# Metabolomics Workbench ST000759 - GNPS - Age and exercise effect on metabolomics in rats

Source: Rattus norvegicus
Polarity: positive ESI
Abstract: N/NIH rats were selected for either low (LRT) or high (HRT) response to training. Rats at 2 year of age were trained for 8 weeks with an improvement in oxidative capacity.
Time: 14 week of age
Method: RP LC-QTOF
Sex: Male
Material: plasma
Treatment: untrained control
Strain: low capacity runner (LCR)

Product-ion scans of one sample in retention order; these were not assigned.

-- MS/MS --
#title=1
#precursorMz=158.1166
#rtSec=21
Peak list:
58.0658,6%
98.0961,3%
98.9658,2%
114.0479,28%
158.1176,100%

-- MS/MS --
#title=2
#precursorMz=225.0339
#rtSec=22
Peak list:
82.9450,21%
104.9550,9%
104.9922,100%
112.8948,54%
116.9896,18%
123.0566,2%
135.0013,22%
151.0453,5%
164.9457,6%
164.9741,34%
165.0148,54%
165.0490,11%
166.9435,17%
206.9739,6%
207.0988,4%
225.0338,45%

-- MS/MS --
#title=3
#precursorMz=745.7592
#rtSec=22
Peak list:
136.9389,35%
218.9444,55%
220.9385,39%
292.8809,38%
300.9477,63%
301.9535,35%
316.9226,52%
318.9219,52%
400.9221,51%
467.9558,39%
483.9301,58%
563.9417,45%
564.9337,45%
565.9282,100%
580.9079,44%
581.9018,75%
647.7560,52%
647.9266,94%

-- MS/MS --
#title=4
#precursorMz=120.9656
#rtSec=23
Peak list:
52.0010,1%
53.0043,3%
54.0176,1%
61.0394,25%
61.0649,75%
79.0734,5%
79.0892,1%
79.9882,3%
103.1094,9%
120.9628,100%

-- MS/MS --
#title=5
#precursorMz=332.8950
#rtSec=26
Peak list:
136.9401,100%
234.9170,84%
251.0319,1%
332.8948,35%

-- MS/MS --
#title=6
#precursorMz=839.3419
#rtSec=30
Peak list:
425.1359,50%
453.1666,100%
839.3393,12%

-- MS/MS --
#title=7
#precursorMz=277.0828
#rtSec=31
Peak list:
96.9250,9%
98.9760,79%
112.8953,91%
119.0313,14%
133.0602,49%
142.0794,11%
143.0830,15%
147.1169,17%
149.0212,63%
156.9304,44%
157.0158,100%
157.0580,30%
159.0329,6%
194.0361,33%
216.9448,18%
217.0699,51%
231.1335,19%
260.1984,10%

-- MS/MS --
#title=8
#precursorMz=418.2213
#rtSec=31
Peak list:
88.1140,3%
91.0572,2%
93.0650,2%
117.0715,3%
119.0849,58%
120.0883,45%
121.0641,4%
121.0932,15%
135.0809,7%
136.0828,3%
267.1302,6%
297.1195,4%
358.2789,4%
383.2265,2%
400.3299,2%
401.1591,5%
401.1964,39%
418.2225,100%

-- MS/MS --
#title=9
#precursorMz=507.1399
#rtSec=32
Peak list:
409.1599,3%
425.1363,100%
447.1129,4%
447.2270,2%
447.2479,2%
469.2239,1%
507.1393,11%

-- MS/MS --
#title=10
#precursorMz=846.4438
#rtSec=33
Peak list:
119.0855,15%
135.0804,6%
147.0645,1%
281.1389,13%
295.1180,4%
397.2015,4%
413.8952,2%
415.2108,100%
432.2374,50%
846.4410,19%

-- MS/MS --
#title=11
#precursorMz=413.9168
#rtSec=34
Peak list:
88.1131,63%
102.1355,13%
118.0765,21%
129.0552,78%
130.0605,7%
133.0691,100%

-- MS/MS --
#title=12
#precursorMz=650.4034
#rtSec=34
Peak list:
119.0848,4%
135.0786,2%
203.1460,2%
219.1747,53%
236.1369,3%
236.1711,1%
236.2093,1%
281.1400,1%
387.1826,2%
415.2150,27%
432.2325,2%
432.2516,4%
437.1946,7%
437.2269,1%
453.1663,8%
454.1676,8%
590.1381,1%
650.4067,100%

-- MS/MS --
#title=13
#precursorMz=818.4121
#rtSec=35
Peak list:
105.0719,1%
119.0861,12%
135.0807,3%
267.1236,2%
281.1380,6%
295.1192,1%
387.1820,27%
397.2039,2%
404.2071,14%
415.2131,100%
432.2390,47%
818.4122,27%

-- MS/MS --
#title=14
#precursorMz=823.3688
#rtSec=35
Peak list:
409.1631,23%
437.1941,100%
453.1684,3%
823.3695,30%

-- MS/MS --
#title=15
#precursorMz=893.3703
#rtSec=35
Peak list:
421.2249,1%
437.1911,6%
453.1665,94%
454.1589,2%
454.1774,4%
478.1693,8%
479.1641,100%
479.2707,1%
875.3364,4%
893.3668,36%

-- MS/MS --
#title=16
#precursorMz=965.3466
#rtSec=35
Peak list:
437.1941,1%
453.1682,100%
491.1265,4%
551.1421,20%
551.2307,1%
867.3729,10%
905.3260,8%
905.3957,1%
965.3470,31%

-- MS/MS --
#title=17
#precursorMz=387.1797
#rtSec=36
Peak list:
77.0402,2%
79.0552,2%
93.0706,3%
103.0554,2%
105.0703,65%
119.0498,3%
121.0642,14%
129.0540,2%
147.0647,2%
175.0143,12%
231.0772,3%
267.1215,5%
275.0666,4%
281.1030,2%
331.1314,34%
369.1777,2%
369.2839,1%
387.1843,100%

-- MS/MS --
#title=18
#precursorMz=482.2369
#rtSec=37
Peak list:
119.0852,15%
129.0559,12%
133.0660,15%
135.0797,27%
151.0739,11%
167.0749,8%
297.1385,10%
309.1348,19%
313.1318,11%
411.3271,10%
415.1794,9%
422.2202,33%
429.1848,11%
430.1999,34%
431.2115,16%
447.1933,9%
465.3352,10%
482.2388,100%

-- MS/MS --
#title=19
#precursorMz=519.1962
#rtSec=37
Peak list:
437.1932,100%
453.1682,1%
459.1744,4%
519.1954,17%

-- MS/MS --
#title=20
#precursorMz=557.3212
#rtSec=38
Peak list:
84.0820,2%
101.1079,1%
125.1083,2%
143.0795,3%
143.1173,100%
143.1543,26%
229.0547,3%
363.1296,15%
371.2252,3%
372.2293,7%
415.2125,2%
437.1927,10%
459.1831,3%
475.1374,7%
495.1179,3%
497.2025,33%
497.2762,4%
557.3231,48%

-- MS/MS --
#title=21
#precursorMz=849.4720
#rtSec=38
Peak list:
119.0857,19%
120.0886,8%
135.0800,4%
136.0845,2%
281.1381,4%
282.1407,6%
283.1410,3%
415.2116,50%
416.2152,100%
417.2173,90%
418.2215,46%
432.2372,24%
433.2420,47%
434.2443,47%
435.1651,3%
435.2447,28%
437.1956,4%
453.1660,2%

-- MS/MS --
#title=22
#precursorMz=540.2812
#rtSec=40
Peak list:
119.0843,8%
123.0809,5%
129.0531,5%
133.0644,9%
135.0805,23%
149.0602,5%
150.0677,13%
151.0751,7%
167.0704,5%
297.1313,5%
309.1344,20%
313.1263,5%
429.1954,7%
430.2008,15%
431.2078,12%
447.2015,13%
448.2137,6%
540.2764,100%

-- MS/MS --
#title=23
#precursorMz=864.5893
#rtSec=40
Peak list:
119.0845,13%
281.1374,12%
297.1388,20%
298.1465,9%
415.2129,100%
416.2148,33%
417.2209,42%
432.2353,47%
433.2047,18%
433.2358,20%
433.2608,9%
434.2473,26%
437.1929,15%
449.2390,23%
450.1687,15%
450.2101,14%
450.2734,24%
453.1618,17%

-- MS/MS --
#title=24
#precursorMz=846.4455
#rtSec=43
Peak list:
119.0861,12%
135.0810,5%
281.1392,10%
295.1187,3%
397.2021,3%
413.8947,1%
415.2112,100%
432.2382,36%
846.4420,14%

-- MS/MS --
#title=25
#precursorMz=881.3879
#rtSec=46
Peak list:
437.1935,1%
453.1670,17%
467.1828,100%
881.3851,18%

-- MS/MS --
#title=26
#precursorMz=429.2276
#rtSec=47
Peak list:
83.0508,4%
105.0703,2%
115.0562,3%
117.0707,2%
119.0866,42%
129.0580,2%
133.0645,4%
133.0998,28%
135.0811,3%
149.0959,2%
175.0154,2%
227.0474,2%
257.0622,5%
309.1731,5%
313.1209,42%
369.1427,2%
369.1826,44%
429.2305,100%

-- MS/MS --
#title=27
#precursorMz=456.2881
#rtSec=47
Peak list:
59.0635,4%
88.1137,67%
133.0846,2%
327.2007,3%
421.3248,3%
439.3276,15%
454.7234,5%
456.2846,100%

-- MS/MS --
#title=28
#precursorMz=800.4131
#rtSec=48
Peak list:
119.0851,12%
135.0802,3%
281.1405,7%
295.1168,1%
313.1189,14%
369.1821,73%
386.2101,27%
397.2039,3%
414.2364,2%
415.2125,100%
432.2386,22%
437.1894,1%
800.4172,26%

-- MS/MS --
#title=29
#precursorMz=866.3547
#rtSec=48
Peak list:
415.2084,2%
416.2206,1%
435.1776,4%
435.2268,1%
437.1940,22%
438.1963,18%
451.1561,14%
451.2103,100%
451.2993,2%
452.1627,13%
452.2127,93%
452.2700,2%
453.1714,30%
454.1705,26%
460.2754,1%
863.6787,2%

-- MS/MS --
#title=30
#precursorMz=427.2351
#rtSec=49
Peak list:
59.0622,24%
100.1128,1%
119.0825,2%
131.0840,1%
133.0829,1%
177.1082,1%
262.9774,2%
283.1745,1%
283.1812,2%
284.1768,1%
337.8587,1%
344.9857,3%
356.2670,2%
367.1247,1%
374.2743,1%
409.2131,1%
410.3178,11%
427.2374,100%

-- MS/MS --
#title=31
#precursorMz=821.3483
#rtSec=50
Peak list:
407.1367,10%
407.1823,68%
437.1935,100%
453.1676,78%

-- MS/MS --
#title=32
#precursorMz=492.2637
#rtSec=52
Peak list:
88.1136,23%
104.1087,3%
119.0849,2%
184.0741,15%
251.0515,6%
307.1139,3%
363.1695,11%
415.2216,2%
419.2397,6%
447.2069,8%
447.2354,2%
457.3365,2%
474.2988,2%
475.2021,4%
475.2387,2%
475.2686,3%
475.2981,16%
492.2666,100%

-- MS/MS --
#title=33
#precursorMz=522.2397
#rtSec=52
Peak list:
88.1143,2%
105.0703,2%
119.0499,2%
147.1188,1%
260.9937,5%
265.1071,2%
337.0268,11%
337.2767,1%
385.1707,4%
393.0884,45%
437.1894,3%
449.1501,100%
460.1708,2%
466.1778,2%
505.2207,21%
522.2429,25%

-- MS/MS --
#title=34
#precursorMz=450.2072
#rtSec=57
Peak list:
107.0871,2%
119.0850,38%
135.0803,5%
241.1903,1%
293.0400,2%
299.1089,4%
337.0140,1%
338.0277,2%
349.0964,6%
393.0793,1%
394.0855,4%
394.1069,1%
397.3123,7%
405.1590,6%
415.2267,2%
415.3255,2%
433.1760,100%
450.2115,37%

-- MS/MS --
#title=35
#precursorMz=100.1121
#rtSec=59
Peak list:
53.0047,1%
53.0409,2%
55.0572,96%
58.0674,4%
59.0717,1%
67.0604,2%
71.9423,2%
83.0870,78%
83.1111,1%
100.1138,100%

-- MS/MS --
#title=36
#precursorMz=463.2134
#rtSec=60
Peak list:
59.0625,20%
119.0864,4%
184.0687,3%
257.0325,6%
298.9422,16%
342.0186,8%
359.1894,1%
381.1110,8%
393.2243,3%
403.2244,1%
419.2377,4%
422.1936,4%
446.3481,4%
454.8414,7%
463.2121,100%

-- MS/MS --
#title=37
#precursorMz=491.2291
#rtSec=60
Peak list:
59.0623,18%
100.1108,1%
104.1087,4%
286.2437,6%
311.1821,1%
371.1414,2%
371.2012,2%
371.2447,4%
393.2033,3%
409.1601,5%
409.1821,5%
431.2138,7%
431.2450,5%
432.2050,8%
432.2236,37%
473.3647,3%
474.2449,5%
491.2332,100%

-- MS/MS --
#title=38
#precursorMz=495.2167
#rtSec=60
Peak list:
104.1069,1%
124.9999,1%
184.0727,17%
185.0765,4%
312.2589,1%
413.2583,1%
435.1597,6%
437.1963,1%
477.3155,4%
486.8248,1%
495.2149,100%

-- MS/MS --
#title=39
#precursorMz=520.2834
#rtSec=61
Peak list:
86.0943,1%
88.1115,11%
104.1077,2%
124.9987,4%
184.0724,100%
185.0765,2%
186.0761,2%
217.0971,9%
353.1923,2%
437.1978,1%
438.1971,4%
447.1725,9%
485.3063,2%
502.3209,5%
502.3460,2%
503.2330,99%
520.2799,41%

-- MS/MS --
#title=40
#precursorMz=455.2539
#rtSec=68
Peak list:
59.0627,56%
88.1085,1%
119.0875,1%
177.0553,1%
238.9882,1%
313.1411,1%
395.2417,1%
397.2013,1%
399.0755,1%
419.3428,1%
423.2306,1%
437.2121,1%
437.3833,1%
438.2516,3%
438.3417,2%
455.2559,100%

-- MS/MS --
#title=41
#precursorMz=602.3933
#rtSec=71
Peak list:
104.1074,2%
184.0726,14%
526.3282,6%
544.3401,100%
602.3935,14%

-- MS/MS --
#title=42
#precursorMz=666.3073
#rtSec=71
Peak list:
104.1057,2%
184.0752,1%
296.0590,2%
367.1932,11%
491.1597,1%
501.1774,2%
503.1545,1%
503.1873,4%
503.2038,1%
520.3386,2%
547.2125,4%
550.2625,9%
563.1837,2%
568.3460,2%
584.2864,2%
584.3118,2%
606.2865,28%
666.3022,100%

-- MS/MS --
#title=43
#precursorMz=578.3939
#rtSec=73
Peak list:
104.1067,2%
184.0724,16%
502.3290,5%
520.3397,100%
578.3940,16%

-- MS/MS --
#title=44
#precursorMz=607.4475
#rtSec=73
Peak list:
104.1064,3%
184.0720,14%
502.3295,5%
520.3400,100%
548.2245,5%
607.4464,3%

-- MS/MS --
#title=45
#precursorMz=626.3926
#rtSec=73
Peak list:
104.1074,3%
184.0726,9%
544.3290,2%
550.3292,6%
558.2946,2%
566.3166,3%
568.3391,100%
574.3016,1%
626.3882,12%

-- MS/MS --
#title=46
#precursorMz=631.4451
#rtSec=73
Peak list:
104.1081,2%
184.0719,11%
460.2820,2%
526.3275,5%
544.3389,100%

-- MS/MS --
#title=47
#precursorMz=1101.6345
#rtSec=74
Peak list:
499.2220,2%
523.2261,2%
542.3190,1%
558.2957,12%
582.2958,13%
1101.6299,100%

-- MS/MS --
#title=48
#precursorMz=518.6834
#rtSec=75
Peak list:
104.1061,20%
119.0909,20%
184.0719,100%
205.1974,6%
227.1426,8%
313.2724,7%
355.2850,5%
415.1954,8%
415.2186,24%
417.3422,13%
427.2150,5%
459.2422,17%
474.1966,8%
495.3286,13%
500.2914,15%
501.3480,9%
516.2953,15%
516.3258,6%

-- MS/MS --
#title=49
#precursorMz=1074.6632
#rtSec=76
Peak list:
184.0720,1%
483.2498,1%
520.3425,3%
542.3198,5%
543.3257,2%
544.3395,3%
566.3237,3%
1039.6735,4%
1061.6523,6%
1062.6611,4%
1063.6729,14%
1071.2307,1%
1074.6560,100%

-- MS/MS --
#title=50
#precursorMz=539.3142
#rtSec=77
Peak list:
86.0973,1%
104.1089,7%
162.9476,1%
184.0731,1%
236.9872,1%
240.0948,2%
319.1962,5%
337.2729,3%
443.2472,1%
455.1880,8%
499.2101,1%
500.7688,1%
502.2614,2%
502.3292,11%
509.7769,5%
520.3388,2%
537.5931,2%
539.3125,100%

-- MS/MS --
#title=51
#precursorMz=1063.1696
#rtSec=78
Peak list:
184.0745,2%
483.2471,1%
484.2532,1%
502.3348,1%
520.3414,14%
521.3420,1%
526.3239,1%
542.3224,5%
543.3242,3%
544.3393,12%
566.3223,1%
623.4447,1%
647.4391,1%
803.4841,1%
1039.6685,9%
1040.6733,7%
1061.6510,7%
1063.1591,100%

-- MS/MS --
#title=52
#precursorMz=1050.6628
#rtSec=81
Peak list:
184.0707,1%
483.2451,1%
496.3436,1%
518.3237,1%
520.3358,4%
542.3227,4%
543.3253,1%
544.3400,1%
566.3143,1%
790.9837,1%
1015.6735,3%
1037.6465,3%
1038.6493,1%
1039.6713,14%
1050.6571,100%

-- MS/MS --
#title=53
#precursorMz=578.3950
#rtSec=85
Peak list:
104.1071,2%
184.0725,10%
451.1619,1%
459.2471,1%
502.3288,6%
518.3206,6%
520.3402,100%
561.2767,1%
578.3892,18%

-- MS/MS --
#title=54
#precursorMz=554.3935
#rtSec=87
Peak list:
104.1074,2%
184.0729,26%
478.3278,7%
496.3399,100%
554.3939,14%

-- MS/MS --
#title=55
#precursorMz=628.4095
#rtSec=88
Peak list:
104.1068,2%
184.0723,11%
496.3426,7%
497.3485,4%
518.3239,2%
552.3309,3%
552.3547,3%
570.2583,1%
570.3565,100%
592.2444,2%
593.4910,2%
628.4096,19%

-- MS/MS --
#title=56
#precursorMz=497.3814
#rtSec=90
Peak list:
60.0835,2%
86.0978,6%
87.1005,2%
104.1077,24%
105.1110,9%
125.0001,11%
126.0043,1%
166.0623,3%
184.0733,100%
185.0763,50%
258.1104,3%
259.1145,2%
313.2752,3%
314.2784,10%
420.2601,4%
479.3341,71%
495.7649,5%

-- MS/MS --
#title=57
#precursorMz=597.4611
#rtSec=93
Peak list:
104.1063,3%
184.0719,11%
185.0777,1%
459.2556,1%
477.2325,1%
478.3292,5%
479.2657,1%
479.3470,1%
494.7627,1%
496.3403,100%
497.3433,4%
498.3448,2%
513.1906,2%
518.3177,4%
535.2891,3%
537.3043,2%
567.3030,2%
597.4676,11%

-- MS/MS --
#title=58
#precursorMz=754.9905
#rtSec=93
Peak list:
104.1073,4%
184.0720,5%
313.2763,2%
459.2484,20%
478.3304,7%
496.3392,84%
510.3579,2%
518.3214,100%
599.4302,2%
754.9872,35%

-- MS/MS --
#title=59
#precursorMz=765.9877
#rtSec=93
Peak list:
104.1074,2%
313.2714,1%
459.2484,25%
518.3210,100%
519.3248,1%
534.2949,1%
765.9844,26%

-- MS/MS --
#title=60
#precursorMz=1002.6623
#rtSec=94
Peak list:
104.1069,1%
184.0721,1%
459.2413,1%
478.3286,1%
496.3370,8%
510.3595,1%
518.3192,4%
599.4419,1%
754.9773,1%
991.6733,29%
992.6711,1%
1002.6569,100%

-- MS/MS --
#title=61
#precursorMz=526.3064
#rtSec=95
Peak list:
104.1070,14%
184.0752,8%
185.0776,4%
186.0801,7%
203.0074,5%
262.0797,6%
323.9711,3%
327.1984,5%
419.1882,6%
459.2482,19%
467.2448,3%
468.3392,4%
475.2167,8%
508.2957,4%
508.3200,3%
509.4149,4%
518.3207,58%
526.3060,100%

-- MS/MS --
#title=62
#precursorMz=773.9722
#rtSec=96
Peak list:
104.1076,8%
459.2507,16%
475.2259,15%
496.3372,6%
497.3704,1%
518.3250,48%
519.3205,1%
534.2972,100%
534.3505,1%
611.1660,10%
616.2675,2%
671.1765,1%
671.1974,1%
714.2426,2%
714.2756,5%
773.9798,32%

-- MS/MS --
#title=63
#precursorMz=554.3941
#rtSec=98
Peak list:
104.1070,3%
184.0728,13%
478.3296,8%
496.3404,100%
554.3950,13%

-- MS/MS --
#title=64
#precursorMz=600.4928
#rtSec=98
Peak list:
89.0608,9%
104.1070,5%
133.0851,21%
177.1112,13%
221.1371,5%
265.1649,3%
309.1902,2%
327.2053,3%
371.2254,4%
415.2526,100%
437.2052,22%
459.2487,31%
518.3218,90%
540.2996,10%
583.4406,26%
598.5484,2%

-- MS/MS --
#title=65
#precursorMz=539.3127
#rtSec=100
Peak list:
60.0785,1%
88.1102,5%
104.1105,8%
146.9836,3%
203.0151,5%
208.0313,3%
262.0754,6%
433.1198,3%
459.2416,6%
475.2088,4%
479.3391,5%
485.2643,4%
518.3088,8%
518.3417,11%
522.1623,1%
534.2842,3%
534.3026,15%
539.3129,100%

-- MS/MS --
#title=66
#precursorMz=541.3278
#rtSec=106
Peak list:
86.0987,1%
104.1077,6%
162.9460,1%
184.0724,3%
219.1733,2%
240.0941,1%
316.9430,1%
321.2106,3%
339.2913,2%
441.2065,1%
445.2656,1%
457.2047,4%
504.2845,2%
504.3448,11%
511.7911,4%
524.3155,1%
539.6005,1%
541.3287,100%

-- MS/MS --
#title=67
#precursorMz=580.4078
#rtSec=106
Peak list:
104.1076,2%
184.0730,11%
504.3417,8%
522.3550,100%
580.4088,14%

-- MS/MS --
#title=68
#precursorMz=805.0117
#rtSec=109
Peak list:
104.1080,4%
485.2678,25%
518.3098,3%
522.3466,4%
528.3546,1%
532.3397,4%
532.3527,1%
544.3392,100%
545.3448,5%
546.3455,1%
560.3163,2%
570.3555,7%
641.1940,1%
745.3399,1%
761.2087,2%
761.3995,2%
805.0046,53%

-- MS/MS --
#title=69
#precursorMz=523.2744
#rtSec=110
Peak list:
59.0627,3%
86.0974,4%
104.1077,21%
105.1099,6%
124.9992,5%
184.0728,100%
185.0756,27%
340.2927,5%
446.2751,3%
505.3479,58%
521.6955,4%

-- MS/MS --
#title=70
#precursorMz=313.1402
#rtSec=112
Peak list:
58.0740,2%
59.0608,2%
65.0381,2%
91.0552,58%
100.1106,2%
149.0222,100%
173.0956,3%
205.0855,35%
211.1478,2%
220.1232,36%
220.1500,2%
222.1219,3%
234.1379,5%
235.1473,30%
239.0681,10%
268.2559,2%
296.1693,2%
313.1446,48%

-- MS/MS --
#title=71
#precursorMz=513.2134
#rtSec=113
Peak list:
104.1066,1%
184.0727,4%
185.0776,3%
186.0779,4%
393.1773,1%
457.1518,100%
495.3571,4%
513.2152,40%

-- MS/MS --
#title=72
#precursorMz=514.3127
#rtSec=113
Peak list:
100.1119,10%
104.1108,2%
119.0855,4%
127.0010,1%
184.0704,3%
185.0777,2%
186.0745,1%
187.0821,2%
250.9841,1%
415.2140,7%
457.1503,24%
458.1538,100%
496.3604,5%
497.2961,1%
497.4169,2%
510.3355,1%
510.3494,2%
514.3167,78%

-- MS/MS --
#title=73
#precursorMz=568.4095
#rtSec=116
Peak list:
104.1065,3%
184.0733,14%
492.3448,7%
510.3563,100%
568.4091,15%

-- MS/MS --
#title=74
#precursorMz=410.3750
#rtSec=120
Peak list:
59.0628,30%
83.0839,1%
100.1150,1%
132.1445,1%
149.0213,1%
152.0806,2%
166.0978,1%
180.1135,1%
196.1065,1%
201.1350,1%
262.9817,1%
275.1964,2%
375.2477,3%
375.2584,2%
375.2679,3%
392.3163,2%
393.2905,1%
410.3735,100%
